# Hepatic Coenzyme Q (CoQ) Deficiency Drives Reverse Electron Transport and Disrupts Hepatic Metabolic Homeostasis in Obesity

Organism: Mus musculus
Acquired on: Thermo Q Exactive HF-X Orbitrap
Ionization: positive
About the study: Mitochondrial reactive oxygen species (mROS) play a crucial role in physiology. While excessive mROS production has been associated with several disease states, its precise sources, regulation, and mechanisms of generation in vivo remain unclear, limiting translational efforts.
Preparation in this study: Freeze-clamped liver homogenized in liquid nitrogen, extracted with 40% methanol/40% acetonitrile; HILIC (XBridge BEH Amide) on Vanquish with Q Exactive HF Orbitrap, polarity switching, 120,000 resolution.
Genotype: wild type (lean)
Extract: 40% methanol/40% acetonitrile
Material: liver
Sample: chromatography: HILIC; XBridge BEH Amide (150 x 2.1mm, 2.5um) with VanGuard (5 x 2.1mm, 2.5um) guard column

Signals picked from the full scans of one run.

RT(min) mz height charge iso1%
6.06 318.948 8.5e4 - -
6.06 142.035 6.8e4 - -
6.06 220.914 6.6e4 - -
6.06 146.926 4.8e4 - -
6.06 276.880 4.6e4 - -
6.06 234.870 4.1e4 - -
6.06 151.048 3.3e4 - -
6.06 342.852 3.2e4 - -
6.06 176.983 3.1e4 - -
6.06 300.841 2.8e4 - -
6.06 139.123 2.8e4 - -
6.06 312.931 2.7e4 - -
6.06 97.077 2.6e4 - -
6.06 394.934 2.5e4 - -
6.06 140.999 2.4e4 - -
6.06 191.154 2.4e4 - -
6.06 100.076 2.3e4 - -
6.06 309.027 2.3e4 - -
6.06 297.926 1.8e4 - -
6.08 131.962 1.6e5 - -
6.08 146.081 1.5e5 - -
6.08 97.992 1.0e5 - -
6.08 133.960 7.5e4 - -
6.08 260.906 7.4e4 - -
6.08 302.917 6.1e4 - -
6.08 218.896 5.8e4 - -
6.08 255.981 5.5e4 - -
6.08 132.102 4.3e4 - -
6.08 184.920 4.3e4 - -
6.08 240.056 3.6e4 - -
6.08 178.903 3.3e4 - -
6.08 146.165 2.9e4 - -
6.08 326.878 2.7e4 - -
6.08 177.981 2.5e4 - -
6.08 163.075 2.4e4 - -
6.08 106.087 2.0e4 - -
6.08 306.858 1.9e4 - -
6.08 378.903 1.8e4 - -
6.10 218.034 1.9e5 - -
6.10 116.986 8.0e4 - -
6.10 177.139 5.5e4 - -
6.10 274.941 4.6e4 - -
6.10 284.867 3.3e4 - -
6.10 213.970 2.9e4 - -
6.10 162.006 2.8e4 - -
6.10 162.993 2.8e4 - -
6.10 342.909 2.2e4 - -
6.10 384.920 2.2e4 - -
6.10 89.072 2.0e4 - -
6.10 265.887 1.9e4 - -
6.10 116.107 1.8e4 - -
6.13 133.086 2.4e5 - -
6.13 237.911 1.0e5 - -
6.13 159.970 8.7e4 - -
6.13 296.957 6.1e4 - -
6.13 212.897 5.0e4 - -
6.13 256.070 4.3e4 - -
6.13 410.105 4.0e4 - -
6.13 120.081 3.2e4 - -
6.13 104.959 3.1e4 - -
6.13 145.015 2.4e4 - -
6.13 140.033 2.2e4 - -
6.13 188.176 1.9e4 - -
6.15 160.097 2.2e5 1 7
6.15 112.979 1.1e5 - -
6.15 131.082 9.1e4 - -
6.15 168.123 6.7e4 - -
6.15 175.985 6.0e4 - -
6.15 276.940 4.9e4 - -
6.15 274.975 4.3e4 - -
6.15 152.071 3.2e4 - -
6.15 362.929 3.1e4 - -
6.15 122.082 3.1e4 - -
6.15 378.960 2.8e4 - -
6.15 322.847 2.7e4 - -
6.15 172.944 2.6e4 - -
6.15 198.070 2.1e4 - -
6.15 392.287 1.9e4 - -
6.17 152.049 2.0e5 - -
6.17 92.017 1.9e5 - -
6.17 118.087 1.5e5 - -
6.17 189.001 1.5e5 - -
6.17 153.991 1.3e5 - -
6.17 229.977 1.0e5 - -
6.17 311.980 5.3e4 - -
6.17 147.974 5.3e4 - -
6.17 193.984 4.3e4 - -
6.17 187.967 3.7e4 - -
6.17 324.846 3.7e4 - -
6.17 297.202 3.4e4 - -
6.17 293.931 3.3e4 - -
6.17 300.089 3.2e4 - -
6.17 161.165 2.7e4 - -
6.17 165.139 2.4e4 - -
6.17 192.102 2.2e4 - -
6.17 253.938 2.1e4 - -
6.20 157.975 2.2e5 - -
6.20 256.965 1.1e5 - -
6.20 152.022 9.6e4 - -
6.20 212.149 7.4e4 - -
